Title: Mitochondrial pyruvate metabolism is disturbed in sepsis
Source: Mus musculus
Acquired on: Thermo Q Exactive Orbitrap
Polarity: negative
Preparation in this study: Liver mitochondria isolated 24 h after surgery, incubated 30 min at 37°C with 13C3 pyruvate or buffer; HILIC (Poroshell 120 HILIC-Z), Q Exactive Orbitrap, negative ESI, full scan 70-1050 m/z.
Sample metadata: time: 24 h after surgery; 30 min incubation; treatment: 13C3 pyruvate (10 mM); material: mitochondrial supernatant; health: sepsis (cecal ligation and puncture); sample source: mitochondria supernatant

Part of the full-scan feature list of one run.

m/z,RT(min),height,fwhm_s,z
216.048,10.57,1.8e6,13,-
170.043,10.57,6.2e5,13,-
158.006,10.57,4.2e5,14,-
254.024,10.58,8.7e5,13,-
90.020,10.61,8.3e5,6,-
282.019,10.61,3.2e5,10,-
234.975,10.64,4.3e6,50,-
235.973,10.64,2.7e6,47,-
217.002,10.64,1.0e6,38,-
171.030,10.64,6.5e5,79,-
201.904,10.64,3.7e5,80,-
324.176,10.66,3.4e5,55,-
236.971,10.67,1.6e6,46,-
147.030,10.67,5.4e5,13,-
155.002,10.68,9.3e6,16,-
117.929,10.68,3.4e6,522,-
114.934,10.68,1.4e6,217,-
104.043,10.68,1.1e6,78,-
210.090,10.68,6.1e5,57,-
317.975,10.70,5.2e5,31,-
318.227,10.71,1.7e6,80,-
237.871,10.71,3.9e5,85,-
238.869,10.72,4.5e5,88,-
201.025,10.73,1.4e6,59,-
146.966,10.73,1.0e6,3,-
271.939,10.76,3.4e5,35,-
116.972,10.78,4.6e5,73,-
240.124,10.78,3.2e5,28,-
100.934,10.79,7.2e6,25,-
240.870,10.79,6.7e5,87,-
213.038,10.80,1.2e6,42,-
154.996,10.80,4.0e5,57,-
185.006,10.81,3.2e5,40,-
89.024,10.82,5.0e6,132,-
157.012,10.82,5.1e5,73,-
118.059,10.82,4.3e5,84,-
167.032,10.82,3.7e5,36,-
300.126,10.83,8.8e5,87,-
262.129,10.84,3.5e5,58,-
155.002,10.86,1.0e7,8,-
117.056,10.86,7.3e6,46,-
169.012,10.86,6.4e6,55,-
122.025,10.86,5.2e6,63,1
161.045,10.86,3.9e6,63,-
185.043,10.86,3.4e6,56,1
171.986,10.86,1.9e6,35,-
234.134,10.86,1.9e6,112,-
143.991,10.86,1.8e6,42,-
161.914,10.86,1.6e6,53,-
223.019,10.86,1.5e6,235,-
146.966,10.86,1.2e6,6,-
146.046,10.86,9.6e5,83,-
159.894,10.86,7.6e5,161,-
139.038,10.86,6.7e5,42,-
156.001,10.86,5.5e5,236,-
156.991,10.86,4.9e5,102,-
124.984,10.86,4.1e5,38,-
234.871,10.86,3.9e5,76,-
156.999,10.86,3.8e5,212,-
251.014,10.87,6.1e5,51,-
302.232,10.91,1.3e6,153,1
147.030,10.91,4.8e5,3,-
186.150,10.92,3.7e5,54,-
170.015,10.92,3.4e5,48,-
401.129,10.95,6.3e5,106,-
146.966,10.96,1.1e6,9,-
145.062,10.97,9.1e5,102,-
170.910,10.97,3.2e5,160,-
197.006,10.98,2.3e6,40,-
205.071,10.98,1.5e6,92,-
199.058,10.98,6.2e5,50,-
155.035,10.98,4.8e5,7,-
159.122,10.98,4.6e5,290,-
240.123,10.98,3.8e5,6,-
198.905,10.98,3.7e5,76,-
178.973,10.98,3.5e5,87,-
151.071,10.98,3.2e5,13,-
148.061,10.98,3.2e5,9,-
194.095,10.99,8.1e5,73,-
130.944,11.02,1.1e7,36,-
155.002,11.02,9.1e6,9,-
119.035,11.02,5.1e6,88,-
88.004,11.03,6.6e5,94,-
147.030,11.05,5.2e5,8,-
201.957,11.06,4.0e5,121,-
418.225,11.08,3.7e5,46,-
240.123,11.08,3.2e5,5,-
86.061,11.09,7.5e5,85,-
176.909,11.09,5.8e5,278,-
130.944,11.11,1.1e7,7,-
182.996,11.11,5.5e5,54,-
155.035,11.17,5.2e5,9,-
147.030,11.19,5.5e5,9,-
115.040,11.20,4.7e6,55,-
118.927,11.20,8.9e5,165,-
155.035,11.20,6.0e5,5,-
100.040,11.21,4.8e5,234,-
130.944,11.23,1.2e7,9,1
240.123,11.24,3.7e5,8,-
147.030,11.25,4.8e5,10,-
172.958,11.27,3.8e6,41,-
87.045,11.28,8.0e6,24,-
390.230,11.28,1.1e6,138,-
155.035,11.28,5.1e5,5,-
141.015,11.30,8.2e5,3,-
158.893,11.30,4.1e5,8,-
155.035,11.36,5.1e5,3,-
158.893,11.37,3.7e5,5,-
122.025,11.38,4.1e6,198,-
232.118,11.39,3.9e5,218,-
90.019,11.40,7.3e6,51,-
188.093,11.40,2.2e6,145,1
240.123,11.40,4.4e5,5,-
155.002,11.41,1.0e7,12,1
127.001,11.41,2.2e6,301,-
286.089,11.41,3.4e5,29,-
130.944,11.45,1.2e7,4,-
240.123,11.45,4.4e5,8,-
240.048,11.46,3.3e5,34,-
147.030,11.50,4.7e5,5,-
158.046,11.57,1.1e6,134,-
155.035,11.59,7.1e5,8,-
141.019,11.59,4.0e5,4,-
153.019,11.60,3.3e5,42,-
158.893,11.61,3.2e5,3,-
156.067,11.62,1.4e6,65,-
133.051,11.63,2.5e6,190,-
100.934,11.64,8.5e6,61,-
99.009,11.64,1.7e6,257,-
203.056,11.66,3.0e6,64,1
160.061,11.69,1.2e6,89,-
173.045,11.69,4.2e5,183,-
155.002,11.71,9.5e6,29,-
75.009,11.71,5.8e6,62,-
117.056,11.71,5.7e6,69,-
184.061,11.71,3.7e6,33,-
166.087,11.71,2.8e6,1045,1
142.051,11.71,1.7e6,99,-
147.030,11.71,5.0e5,19,-
111.045,11.71,5.0e5,142,-
114.020,11.76,7.2e5,128,-
240.124,11.77,4.7e5,14,-
214.071,11.80,3.9e5,73,-
186.002,11.81,3.5e5,62,-
240.123,11.82,4.6e5,7,-
126.056,11.83,5.1e5,109,-
147.030,11.89,5.0e5,12,-
224.092,11.89,4.4e5,99,-
265.030,11.89,4.0e5,59,-
100.934,11.91,8.6e6,14,-
170.082,11.91,3.0e6,190,-
185.045,11.91,1.1e6,55,-
211.022,11.91,7.1e5,82,-
183.027,11.92,4.2e6,65,-
158.893,11.93,3.3e5,19,-
200.056,11.96,4.3e5,143,-
101.023,11.96,4.1e5,22,-
141.019,11.96,3.5e5,3,-
200.165,11.98,2.3e6,99,1
197.012,11.99,3.9e5,72,-
123.045,12.01,7.2e5,51,-
233.102,12.01,5.9e5,71,-
240.124,12.01,5.1e5,8,-
353.156,12.01,4.4e5,60,-
139.040,12.01,3.9e5,99,-
119.035,12.02,3.4e6,241,-
227.041,12.05,6.6e5,142,-
130.944,12.06,1.1e7,9,-
246.134,12.06,4.2e5,175,-
109.066,12.09,4.3e5,69,-
214.071,12.10,4.5e5,13,-
158.893,12.10,4.0e5,40,-
155.002,12.11,8.1e6,28,-
153.056,12.11,8.7e5,20,-
147.030,12.11,5.1e5,7,-
214.071,12.17,4.4e5,10,-
100.934,12.18,8.8e6,7,-
153.056,12.18,8.7e5,7,-
218.103,12.19,3.8e6,23,1
432.241,12.19,3.2e5,50,-
220.082,12.20,1.0e6,44,-
139.040,12.20,3.6e5,6,-
100.934,12.22,8.7e6,6,-
352.156,12.23,6.7e6,153,-
234.098,12.23,2.4e6,46,-
116.929,12.23,4.6e5,3,-
187.061,12.24,3.2e6,66,1
169.050,12.24,1.7e6,115,-
147.030,12.25,5.0e5,5,-
219.143,12.26,8.0e5,193,-
101.026,12.27,5.5e5,12,-
99.045,12.30,1.0e6,88,-
353.160,12.32,8.6e5,148,-
102.028,12.33,3.0e6,58,1
350.162,12.35,4.1e5,143,-
139.040,12.35,3.4e5,9,-
225.038,12.37,7.8e5,46,-
147.030,12.38,5.4e5,8,-
246.170,12.38,4.7e5,76,-
147.066,12.41,1.9e6,56,1
